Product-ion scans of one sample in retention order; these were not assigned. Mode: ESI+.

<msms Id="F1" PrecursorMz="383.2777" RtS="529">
<MZ>99.851 132.049 144.077 151.149 159.068 162.056 172.074 173.084 173.856 184.896 229.134 243.024 268.123 298.212 300.269 313.217 324.328 357.215 381.254 381.331 383.278</MZ>
<height>58 43 41 46 89 34 43 66 23 26 26 41 32 26 18 48 65 35 32 29 100</height>
</msms>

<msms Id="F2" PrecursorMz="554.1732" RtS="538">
<MZ>95.086 119.056 160.125 176.056 179.068 183.988 195.841 223.067 224.065 225.053 227.039 240.890 270.099 285.012 286.002 292.045 299.060 300.064 301.211 301.246 304.240 307.153 313.213 316.126 342.020 355.066 356.072 356.118 374.091 374.153 441.391 499.392 533.519 534.162 551.339 551.502</MZ>
<height>6 8 7 7 7 6 8 20 8 6 6 7 10 11 7 7 7 11 100 12 6 9 7 6 6 10 10 6 8 7 6 7 6 7 7 7</height>
</msms>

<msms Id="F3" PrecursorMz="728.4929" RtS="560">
<MZ>115.034 164.007 172.036 176.078 186.119 189.229 190.122 204.111 215.139 223.066 233.172 244.172 252.878 293.218 297.283 306.108 311.106 327.181 331.214 347.961 381.297 387.803 388.833 417.996 576.389 591.527 603.401 610.611 649.522 685.433 685.507 686.440 686.579 687.443 687.554 705.471</MZ>
<height>6 8 6 6 6 5 6 5 8 6 7 8 5 5 5 5 5 5 5 5 5 5 5 5 6 6 5 5 5 100 11 45 5 17 8 7</height>
</msms>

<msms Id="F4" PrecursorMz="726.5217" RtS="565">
<MZ>60.958 115.075 132.103 157.121 167.085 177.121 186.122 203.062 203.124 215.147 233.175 244.166 259.087 273.182 292.229 312.303 352.187 371.220 377.302 465.356 481.507 539.847 551.533 551.750 562.505 685.437 685.520 685.688 686.437 687.443 687.550 696.975 722.437 723.425 724.046 726.515</MZ>
<height>6 5 6 5 5 7 15 5 5 19 6 5 5 5 6 4 6 6 5 5 5 6 5 5 5 100 11 5 48 9 8 6 5 5 4 8</height>
</msms>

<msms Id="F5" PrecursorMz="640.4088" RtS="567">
<MZ>140.071 153.125 162.048 162.904 163.906 183.210 200.121 203.127 211.097 284.820 287.854 309.194 310.825 315.289 319.113 319.216 331.247 343.227 423.722 424.742 433.289 460.706 479.824 487.347 508.694 515.306 528.695 528.800 533.324 568.394 572.030 580.884 591.448 623.693 638.118 640.409</MZ>
<height>11 8 8 9 10 9 14 11 9 9 8 10 7 10 9 11 11 8 8 8 8 10 10 11 14 11 9 10 17 12 8 11 16 10 9 100</height>
</msms>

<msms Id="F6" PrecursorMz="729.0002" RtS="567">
<MZ>117.091 175.135 176.062 177.148 186.122 195.135 215.142 241.057 244.165 292.218 313.192 331.228 345.230 367.111 371.269 384.970 389.771 393.753 420.776 426.755 440.819 529.207 530.040 563.372 573.496 591.530 659.567 683.178 684.131 685.434 686.438 687.443 717.497 726.456 726.498 728.999</MZ>
<height>5 10 4 5 10 5 9 5 8 5 4 7 5 5 6 5 4 5 6 4 4 6 4 4 4 8 6 5 5 100 68 31 5 5 10 25</height>
</msms>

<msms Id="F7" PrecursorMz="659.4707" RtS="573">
<MZ>89.059 109.104 147.131 155.084 170.969 184.888 250.211 279.242 285.817 312.300 330.845 336.765 346.095 362.036 363.164 374.969 383.137 397.228 399.259 425.331 439.201 444.714 483.379 488.291 489.262 495.044 495.267 496.264 547.281 551.327 552.455 599.428 607.384 624.383 657.317 659.470</MZ>
<height>13 11 11 13 12 10 12 10 10 14 12 14 14 10 10 11 22 10 10 10 15 10 10 11 11 11 74 10 12 36 12 12 25 10 11 100</height>
</msms>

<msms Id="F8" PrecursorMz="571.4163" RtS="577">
<MZ>99.042 115.968 158.963 162.912 163.110 165.071 175.036 177.087 177.110 195.063 212.126 214.833 223.161 229.158 238.072 239.083 256.055 258.105 279.281 284.817 346.787 366.308 371.158 383.863 403.193 406.937 431.214 471.974 482.269 486.417 527.356 551.366 568.299 568.396 568.583 571.418</MZ>
<height>7 7 6 8 6 6 8 7 6 7 7 8 6 9 7 6 7 7 7 7 6 6 6 7 6 6 7 8 6 7 7 7 6 6 6 100</height>
</msms>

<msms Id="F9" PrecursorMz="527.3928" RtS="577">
<MZ>80.952 106.090 160.077 162.040 163.959 164.902 175.035 176.062 184.890 191.135 198.106 237.129 240.927 268.129 269.828 270.308 303.256 313.259 330.237 348.792 357.181 365.399 376.143 381.261 381.355 388.849 408.346 437.332 445.267 479.218 494.389 524.603 525.162 525.295 525.454 527.392</MZ>
<height>8 8 8 8 7 11 9 7 9 8 6 7 6 8 7 7 11 10 8 8 6 7 6 6 9 10 7 8 7 6 10 7 6 14 8 100</height>
</msms>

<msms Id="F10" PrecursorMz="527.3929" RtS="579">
<MZ>139.108 149.064 164.915 183.068 184.888 199.129 243.123 257.138 272.153 284.267 295.155 337.159 339.141 382.264 413.242 422.769 431.251 443.390 462.239 466.012 472.432 473.327 475.141 501.420 504.702 509.420 510.520 524.393 524.471 524.603 524.803 524.940 525.310 525.368 525.409 527.392</MZ>
<height>10 8 8 8 17 6 8 7 8 8 7 9 8 8 8 6 7 8 7 9 7 6 8 6 7 9 6 6 9 8 6 9 8 10 7 100</height>
</msms>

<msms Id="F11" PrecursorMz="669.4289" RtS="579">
<MZ>87.047 102.118 159.138 186.122 189.115 200.122 203.139 204.131 215.163 227.133 229.148 234.181 258.175 261.172 276.164 279.112 293.164 301.179 319.208 329.249 371.236 372.233 385.786 397.226 429.116 475.295 519.366 531.305 554.333 589.367 591.352 594.711 631.391 666.470 667.456 669.426</MZ>
<height>32 16 13 13 13 16 21 13 13 18 12 12 20 23 13 12 13 11 15 16 13 15 13 20 17 24 12 13 13 13 15 13 13 14 12 100</height>
</msms>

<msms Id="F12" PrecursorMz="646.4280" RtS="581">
<MZ>86.098 98.987 183.070 205.024 205.082 218.145 223.098 234.150 237.077 244.132 247.173 262.148 279.142 281.132 281.165 285.139 322.174 332.203 351.184 362.164 391.221 407.239 414.257 444.383 474.283 507.390 524.364 534.304 543.771 586.409 587.388 588.409 601.401 642.434 644.409 646.428</MZ>
<height>8 9 8 9 8 9 12 23 10 10 9 14 10 8 8 9 8 8 8 11 10 10 13 9 8 8 9 17 9 25 11 9 8 10 23 100</height>
</msms>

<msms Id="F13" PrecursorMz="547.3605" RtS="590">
<MZ>82.946 125.100 140.068 142.946 145.072 153.105 157.083 158.088 158.963 159.096 163.146 181.988 183.105 189.016 193.122 200.957 203.175 210.145 254.097 277.938 301.144 302.153 307.170 323.267 390.984 407.881 413.268 413.885 414.276 417.216 420.846 445.406 447.443 477.445 545.372 545.440</MZ>
<height>12 11 21 10 11 12 100 13 13 11 10 11 12 11 10 13 13 11 12 11 21 14 12 15 9 12 76 10 13 11 11 12 11 12 18 10</height>
</msms>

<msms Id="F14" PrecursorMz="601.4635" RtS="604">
<MZ>87.047 129.055 153.071 161.083 189.142 200.951 215.003 226.950 233.115 242.295 243.152 259.140 260.128 273.078 286.820 313.267 328.197 337.821 371.170 392.401 394.262 413.275 421.261 435.307 438.936 443.060 446.708 465.236 516.788 517.973 557.415 580.310 599.122 599.322 599.430 601.465</MZ>
<height>13 9 14 14 10 12 12 9 12 11 17 12 9 11 12 9 11 12 11 10 13 11 10 11 14 9 10 11 10 12 9 10 13 11 12 100</height>
</msms>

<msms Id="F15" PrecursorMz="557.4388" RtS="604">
<MZ>80.952 87.047 95.088 107.970 123.118 126.105 157.096 162.905 177.114 218.918 284.815 288.111 308.252 308.737 316.158 328.211 331.099 355.071 360.194 363.184 371.168 385.283 386.986 390.349 420.219 423.203 481.354 514.350 515.305 525.005 545.108 554.865 555.282 555.375 555.443 557.442</MZ>
<height>6 21 8 10 8 7 7 6 6 6 14 8 7 8 7 7 6 6 7 6 8 6 8 11 6 6 8 8 8 6 6 7 8 7 7 100</height>
</msms>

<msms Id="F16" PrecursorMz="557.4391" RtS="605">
<MZ>95.090 104.074 107.976 117.092 138.981 157.084 181.117 218.068 224.104 239.991 284.819 285.227 294.142 299.271 324.820 343.766 357.065 371.953 373.151 377.881 391.323 409.943 415.310 457.300 460.284 475.479 539.381 542.803 551.055 553.292 554.298 554.364 554.874 555.352 555.862 557.439</MZ>
<height>6 8 5 7 4 6 5 6 6 6 7 4 5 6 5 5 4 5 5 5 4 5 4 9 6 4 5 5 4 4 6 5 5 5 6 100</height>
</msms>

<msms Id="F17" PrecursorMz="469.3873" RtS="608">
<MZ>107.963 150.090 166.120 173.956 184.885 185.887 208.888 240.157 248.278 248.811 254.249 279.093 314.207 326.808 327.006 355.332 362.953 372.813 405.340 423.448 425.295 426.292 427.664 435.100 464.109 466.352 466.841 467.164 467.353 467.804 469.388</MZ>
<height>2 3 2 2 2 2 2 3 2 2 2 2 1 2 1 2 1 2 2 2 2 1 2 2 2 2 1 2 2 2 100</height>
</msms>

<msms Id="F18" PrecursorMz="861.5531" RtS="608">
<MZ>87.045 149.061 179.093 190.979 365.733 374.173 378.183 383.852 415.176 416.177 417.180 418.192 471.240 472.701 494.886 527.303 528.310 529.295 563.231 564.398 581.234 582.240 583.232 584.364 619.292 637.307 638.309 675.347 675.402 693.370 717.605 731.419 732.415 843.547 859.634 861.556</MZ>
<height>8 8 8 9 12 9 9 10 52 18 14 8 100 9 8 30 10 9 20 8 38 10 10 8 18 9 9 10 9 9 9 31 8 10 9 18</height>
</msms>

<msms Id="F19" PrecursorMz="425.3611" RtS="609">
<MZ>134.843 157.089 163.120 191.905 218.195 286.985 304.022 318.783 322.860 422.307 423.235 423.333 425.360</MZ>
<height>4 5 5 3 3 4 3 4 3 5 4 3 100</height>
</msms>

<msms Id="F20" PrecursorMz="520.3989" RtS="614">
<MZ>97.105 118.086 127.075 149.098 163.111 179.886 181.945 189.853 190.121 191.109 206.178 207.150 208.068 208.132 208.910 209.120 222.888 232.133 233.152 250.144 251.145 252.154 278.136 296.152 298.346 345.189 349.201 381.324 408.278 432.329 437.379 451.311 482.361 517.335 518.344 520.398</MZ>
<height>12 12 11 35 10 10 13 11 14 33 14 13 12 12 11 11 12 13 11 100 20 11 32 18 11 13 13 12 18 10 16 10 12 18 18 27</height>
</msms>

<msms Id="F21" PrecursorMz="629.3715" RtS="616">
<MZ>132.122 158.963 161.141 162.053 173.164 176.064 186.882 187.165 201.171 226.942 244.735 276.164 282.817 284.133 296.081 300.186 303.180 311.190 316.221 318.271 336.951 380.156 390.914 427.195 432.218 432.247 459.320 461.363 463.188 471.875 487.338 509.003 545.668 557.302 621.396 629.372</MZ>
<height>11 12 13 10 11 19 10 12 9 9 11 12 10 11 14 9 9 15 11 10 13 11 9 10 9 23 11 10 12 9 10 10 11 9 10 100</height>
</msms>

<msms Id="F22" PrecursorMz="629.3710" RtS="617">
<MZ>125.096 153.125 158.965 179.074 185.902 190.898 200.951 203.027 226.075 239.052 260.161 276.151 277.023 291.043 295.114 326.304 348.191 387.263 401.000 406.761 409.198 413.828 421.906 432.227 465.351 484.975 488.976 491.340 502.864 521.297 547.364 585.406 613.266 626.500 627.475 629.370</MZ>
<height>12 14 11 9 14 10 11 14 10 11 12 12 13 12 8 10 14 8 9 10 9 8 9 15 13 12 10 10 8 8 10 11 10 11 14 100</height>
</msms>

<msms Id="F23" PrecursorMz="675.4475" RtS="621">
<MZ>80.948 115.074 118.088 157.081 171.102 177.128 186.125 198.860 215.166 233.179 261.171 268.263 273.208 275.088 284.807 287.177 427.207 428.190 429.293 466.261 470.331 509.286 537.489 538.490 539.418 576.375 588.330 603.399 614.636 654.680 659.026 668.666 672.346 672.961 673.538 675.449</MZ>
<height>8 9 11 7 7 8 7 7 7 11 8 10 16 10 7 11 9 8 9 8 9 9 14 8 7 7 7 7 8 7 7 7 8 9 17 100</height>
</msms>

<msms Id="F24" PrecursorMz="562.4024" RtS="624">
<MZ>123.115 162.131 183.070 184.887 189.106 193.047 197.014 211.022 223.099 223.773 251.063 281.294 282.283 283.282 283.744 288.192 307.112 309.117 309.324 310.310 311.315 327.338 341.190 363.169 364.174 419.234 459.269 475.292 515.287 540.771 559.378 559.515 560.342 560.380 560.522 560.733</MZ>
<height>19 19 17 16 19 19 16 18 18 18 18 17 100 22 19 16 34 19 32 66 22 26 16 43 24 50 19 21 18 19 36 73 18 46 45 18</height>
</msms>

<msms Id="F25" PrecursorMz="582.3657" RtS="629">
<MZ>87.047 144.073 175.072 183.108 183.178 190.899 205.158 225.237 226.946 241.212 248.862 251.187 269.072 280.999 282.280 283.310 284.809 284.834 299.308 314.214 336.967 385.931 414.149 415.071 416.072 444.358 444.912 497.292 498.282 537.536 538.537 539.307 539.565 565.073 579.564 582.369</MZ>
<height>18 20 23 15 14 16 15 17 15 24 15 15 14 17 33 28 15 17 45 16 16 16 17 18 16 16 14 27 16 100 39 23 20 15 14 42</height>
</msms>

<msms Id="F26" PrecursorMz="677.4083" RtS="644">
<MZ>109.102 134.940 175.035 176.065 212.080 213.013 215.108 250.182 258.153 265.204 312.032 313.044 335.253 344.802 353.240 371.149 400.265 482.516 485.870 511.307 529.495 532.372 537.508 542.409 544.694 553.493 556.420 590.491 591.444 608.389 631.409 642.918 675.355 675.431 675.603 677.412</MZ>
<height>7 7 11 7 8 7 7 11 7 10 7 10 7 7 8 7 9 8 7 8 7 7 9 8 7 7 7 11 7 8 14 8 9 13 8 100</height>
</msms>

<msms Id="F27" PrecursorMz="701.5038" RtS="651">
<MZ>67.039 87.045 135.100 164.013 175.035 176.063 188.102 200.118 211.033 226.950 228.157 255.156 273.186 282.289 288.884 311.299 429.284 454.832 457.898 460.333 495.858 496.332 501.420 531.446 563.501 564.508 600.485 628.792 644.471 645.374 645.450 669.411 698.433 699.590 699.659 701.511</MZ>
<height>20 17 17 17 16 15 21 16 16 31 15 16 17 20 16 15 16 16 15 15 15 19 16 17 31 24 16 17 17 15 16 17 17 19 16 100</height>
</msms>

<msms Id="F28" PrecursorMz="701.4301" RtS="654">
<MZ>118.095 123.111 145.110 148.037 150.097 150.975 161.017 173.076 175.132 186.131 216.925 216.969 222.156 226.951 242.960 246.867 258.166 261.171 276.198 324.269 336.328 371.239 419.774 428.808 437.309 461.368 468.315 481.851 548.440 563.448 563.508 644.362 681.061 694.128 698.441 701.432</MZ>
<height>3 3 4 4 3 4 3 3 3 4 4 4 4 6 3 3 4 4 4 4 3 4 3 3 3 3 3 3 5 3 10 4 3 3 7 100</height>
</msms>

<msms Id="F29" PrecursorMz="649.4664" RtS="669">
<MZ>90.976 151.076 164.936 176.063 188.110 189.115 195.063 210.044 213.078 214.080 216.925 226.955 243.935 248.124 305.167 315.921 320.863 336.262 448.950 463.993 475.302 477.341 482.257 499.393 535.323 535.370 537.337 538.347 539.224 589.445 591.377 642.999 646.957 647.443 647.625 649.465</MZ>
<height>9 8 7 8 10 8 9 8 20 11 13 10 9 15 9 7 13 8 7 8 13 8 8 7 11 14 8 19 10 11 7 10 7 32 7 100</height>
</msms>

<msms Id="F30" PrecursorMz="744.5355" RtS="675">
<MZ>87.045 88.070 132.098 158.967 191.137 195.001 197.223 213.079 216.924 243.938 249.930 268.969 280.155 306.132 309.161 311.136 361.268 387.234 399.388 438.226 439.858 570.373 572.370 578.522 632.418 633.417 634.409 662.826 669.419 680.056 684.518 685.512 689.529 741.480 742.521 744.535</MZ>
<height>6 5 8 6 5 5 5 5 6 5 5 5 8 5 5 4 5 5 4 5 5 5 5 5 9 8 5 5 5 5 13 7 4 5 14 100</height>
</msms>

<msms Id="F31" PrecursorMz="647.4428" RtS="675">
<MZ>90.975 163.054 164.925 176.070 177.060 193.046 210.046 211.058 213.080 231.087 244.868 259.008 284.990 285.131 288.967 317.976 342.777 361.234 385.171 386.773 423.016 423.196 474.347 479.299 481.840 535.321 537.325 537.360 576.067 583.213 587.423 608.037 644.480 644.584 645.476 647.441</MZ>
<height>9 10 9 16 9 18 10 27 10 11 11 9 10 10 9 9 9 13 9 9 9 18 10 9 9 17 18 9 9 12 9 9 9 10 10 100</height>
</msms>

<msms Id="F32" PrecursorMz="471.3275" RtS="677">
<MZ>61.091 101.060 132.989 134.020 135.005 135.021 162.060 163.006 175.034 176.063 178.037 184.887 200.953 230.248 231.076 244.958 268.823 287.180 288.174 313.663 353.261 401.207 417.288 427.288 468.370 469.352 469.396 471.328</MZ>
<height>17 11 8 11 17 11 11 11 9 24 11 24 6 9 10 10 13 11 11 9 7 7 7 11 14 12 8 100</height>
</msms>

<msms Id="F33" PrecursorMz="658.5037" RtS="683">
<MZ>90.980 158.964 158.988 175.132 176.071 187.008 189.856 216.922 218.917 225.079 243.080 267.089 289.172 307.223 307.296 315.211 322.124 343.972 351.002 370.245 388.238 388.853 408.773 432.231 482.331 487.844 500.366 541.335 544.361 546.372 547.369 549.339 589.471 654.920 656.484 658.499</MZ>
<height>8 11 7 7 8 6 7 7 10 16 6 7 6 7 7 8 6 7 6 7 7 6 6 15 7 7 7 6 24 29 7 12 8 7 39 100</height>
</msms>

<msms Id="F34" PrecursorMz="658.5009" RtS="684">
<MZ>90.976 164.923 216.924 222.132 225.075 226.953 228.951 236.909 244.151 252.963 255.947 265.185 316.285 353.961 363.055 377.185 385.270 415.062 415.237 416.315 434.243 437.886 454.027 461.261 467.210 544.354 546.376 547.383 548.267 548.370 550.348 562.466 589.477 629.455 656.485 658.503</MZ>
<height>8 7 11 6 16 9 6 7 9 6 8 8 7 8 7 7 6 10 8 7 14 6 7 8 7 17 26 18 8 7 6 6 13 8 54 100</height>
</msms>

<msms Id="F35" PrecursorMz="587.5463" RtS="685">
<MZ>90.975 120.989 122.936 130.170 158.965 159.000 162.055 165.014 196.054 206.886 216.923 222.979 226.949 239.245 249.182 250.883 256.920 284.809 302.895 314.208 317.922 337.961 369.058 459.327 461.523 498.369 504.967 508.372 525.315 538.044 541.545 542.781 584.927 585.473 585.521 587.545</MZ>
<height>6 6 6 7 8 7 11 5 5 5 5 7 9 5 7 5 5 6 6 7 7 7 5 8 7 5 7 5 5 9 5 5 6 5 5 100</height>
</msms>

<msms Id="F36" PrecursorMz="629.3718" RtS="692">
<MZ>87.048 90.977 129.134 158.965 163.046 193.088 223.975 226.959 227.227 235.899 236.978 242.290 249.051 265.191 286.177 296.923 300.978 312.130 321.132 332.941 354.888 355.139 359.020 378.982 386.175 472.997 474.928 493.337 499.773 512.898 526.849 560.526 625.882 626.410 627.567 629.372</MZ>
<height>8 7 7 10 5 6 7 8 5 5 7 5 6 5 5 5 5 8 6 7 5 7 5 5 6 5 5 5 5 5 8 8 6 5 5 100</height>
</msms>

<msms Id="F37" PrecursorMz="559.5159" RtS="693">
<MZ>90.976 134.015 158.970 162.057 184.884 198.918 203.980 216.925 217.938 218.919 226.951 256.001 271.129 290.914 296.909 298.027 310.825 337.166 337.195 354.046 379.892 407.779 425.129 433.292 449.287 449.366 460.333 503.152 514.344 515.322 516.962 556.578 556.855 557.338 557.472 559.518</MZ>
<height>19 8 23 8 12 9 12 9 8 18 29 12 8 7 8 9 8 8 10 9 8 9 8 8 10 10 9 8 8 8 9 8 8 8 8 100</height>
</msms>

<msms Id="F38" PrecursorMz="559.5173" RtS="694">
<MZ>107.967 120.985 123.120 134.018 139.077 158.968 162.058 162.993 176.067 186.049 188.034 188.992 191.061 216.930 216.939 218.913 219.062 219.919 220.922 226.950 272.969 302.829 315.155 348.036 349.246 355.988 411.156 447.898 450.307 457.350 510.224 515.314 550.211 557.373 557.444 559.519</MZ>
<height>9 7 12 7 13 15 8 8 8 12 8 9 8 9 9 8 9 9 9 20 12 9 8 11 7 8 9 9 7 8 8 14 9 16 7 100</height>
</msms>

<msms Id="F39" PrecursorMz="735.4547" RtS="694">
<MZ>120.970 145.997 226.951 243.896 270.982 286.178 288.193 289.202 291.210 294.929 299.189 340.027 345.177 346.184 362.926 363.934 378.825 393.939 413.194 416.206 433.944 472.295 474.817 478.219 528.970 567.263 575.423 575.498 597.488 597.605 607.388 656.972 662.322 695.468 698.987 735.448</MZ>
<height>20 19 31 16 24 15 71 25 17 22 19 18 17 21 15 22 17 16 15 16 25 22 21 16 15 16 24 18 17 19 17 15 16 17 18 100</height>
</msms>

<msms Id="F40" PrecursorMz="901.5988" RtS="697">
<MZ>87.044 88.051 117.093 158.976 175.132 186.128 200.117 200.954 201.123 204.137 215.143 217.930 218.192 229.139 233.175 255.163 258.167 261.166 273.193 287.187 288.192 316.706 359.198 362.926 389.261 425.024 432.276 475.310 535.326 540.346 629.824 668.871 899.112 899.614 899.657 901.594</MZ>
<height>52 25 56 28 24 44 36 29 34 26 30 25 33 35 45 26 45 30 29 39 25 26 33 30 34 24 31 27 24 26 30 27 39 69 29 100</height>
</msms>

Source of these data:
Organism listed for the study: Homo sapiens
Acquired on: maXis
Preparation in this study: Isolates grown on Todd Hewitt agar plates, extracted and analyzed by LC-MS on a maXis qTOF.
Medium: Todd Hewitt agar
Material: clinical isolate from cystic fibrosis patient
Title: CF Strains Todd Hewitt Agar
Accession: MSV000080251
